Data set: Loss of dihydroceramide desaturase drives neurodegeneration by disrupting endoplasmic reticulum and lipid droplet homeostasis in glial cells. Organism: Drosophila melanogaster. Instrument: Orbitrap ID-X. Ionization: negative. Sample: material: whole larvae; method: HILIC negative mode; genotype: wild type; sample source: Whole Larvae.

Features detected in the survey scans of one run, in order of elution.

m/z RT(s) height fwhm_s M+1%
235.171 62 1.6e4 5 -
129.031 62 1.5e4 8 -
96.978 63 3.8e4 3 -
371.280 63 2.4e4 4 -
169.098 63 2.2e4 7 -
154.947 63 2.1e4 8 -
265.109 63 2.0e4 3 -
74.991 63 1.9e4 7 -
395.274 63 1.4e4 4 -
343.198 63 1.3e4 9 -
657.499 63 1.3e4 4 -
687.483 63 5.3e4 2 -
183.091 63 4.9e4 5 -
689.497 63 2.9e4 3 -
445.188 63 1.6e4 4 -
101.061 64 1.3e5 3 -
202.094 64 3.0e4 5 -
202.058 64 2.4e4 5 -
385.179 64 1.9e4 5 -
153.067 64 1.7e4 3 -
816.539 64 1.6e5 2 -
792.537 64 1.4e5 2 -
844.573 64 8.5e4 7 42
479.339 64 5.2e4 3 31
283.275 64 4.4e4 4 -
180.051 64 3.0e4 3 -
101.024 64 2.4e4 12 -
821.570 64 2.1e4 7 -
179.054 64 2.0e4 10 -
134.061 64 1.7e4 12 -
91.022 65 1.4e5 5 -
115.076 65 9.9e4 7 -
159.103 65 7.8e4 7 -
221.104 65 5.2e4 6 -
842.555 65 3.8e4 5 53
552.430 65 1.4e4 3 -
842.558 65 4.0e4 4 50
659.516 65 3.3e4 3 -
660.464 65 2.9e4 4 -
631.482 65 2.3e4 4 45
792.540 65 1.8e5 4 46
714.510 65 8.4e4 3 -
712.495 65 4.9e4 3 -
788.547 65 3.0e4 5 57
762.495 65 3.0e4 3 -
740.527 65 2.8e4 3 -
816.578 65 2.7e4 4 -
814.562 65 2.2e4 2 -
788.510 65 1.9e4 4 -
778.526 65 1.9e4 1 -
816.541 66 1.9e5 3 46
845.577 66 3.9e4 5 -
525.418 66 1.7e4 5 -
791.566 66 1.2e4 3 -
151.040 66 8.1e4 3 -
166.040 66 6.3e4 5 -
163.113 66 2.3e4 6 -
150.009 66 2.2e4 4 -
198.060 66 1.4e4 4 -
179.071 66 1.2e4 6 -
792.541 67 2.0e5 4 42
764.509 67 1.9e5 5 38
736.479 67 4.6e4 6 44
147.066 67 4.2e4 7 -
762.493 67 3.5e4 2 62
121.032 67 3.4e4 5 -
258.135 67 2.0e4 3 -
799.564 67 1.8e4 4 30
762.529 67 1.6e4 4 -
226.181 67 1.4e4 4 -
814.526 67 1.3e4 7 -
87.837 67 1.2e4 4 -
131.035 67 1.4e5 4 -
764.510 67 1.3e5 4 62
99.020 67 8.0e4 5 -
261.125 67 4.7e4 4 14
235.109 67 3.5e4 4 -
771.531 67 2.1e4 7 58
332.125 67 2.1e4 4 -
151.006 67 1.3e4 4 -
149.010 68 2.0e5 5 -
818.558 68 1.6e5 3 -
76.970 68 1.2e5 5 -
816.541 68 1.2e5 3 56
93.009 68 1.1e5 3 -
87.045 68 9.4e4 2 -
146.028 68 7.2e4 4 -
231.135 68 6.8e4 5 10
225.062 68 2.5e4 4 -
174.023 68 2.4e4 5 -
328.187 68 1.2e4 4 -
745.513 68 1.2e4 2 -
227.104 68 1.5e4 4 -
766.518 69 1.3e4 6 -
96.977 69 3.7e4 4 -
160.070 69 1.7e4 4 -
83.025 69 1.8e5 8 5
87.045 69 1.3e5 3 4
136.017 69 8.9e4 2 9
117.056 69 6.7e4 8 -
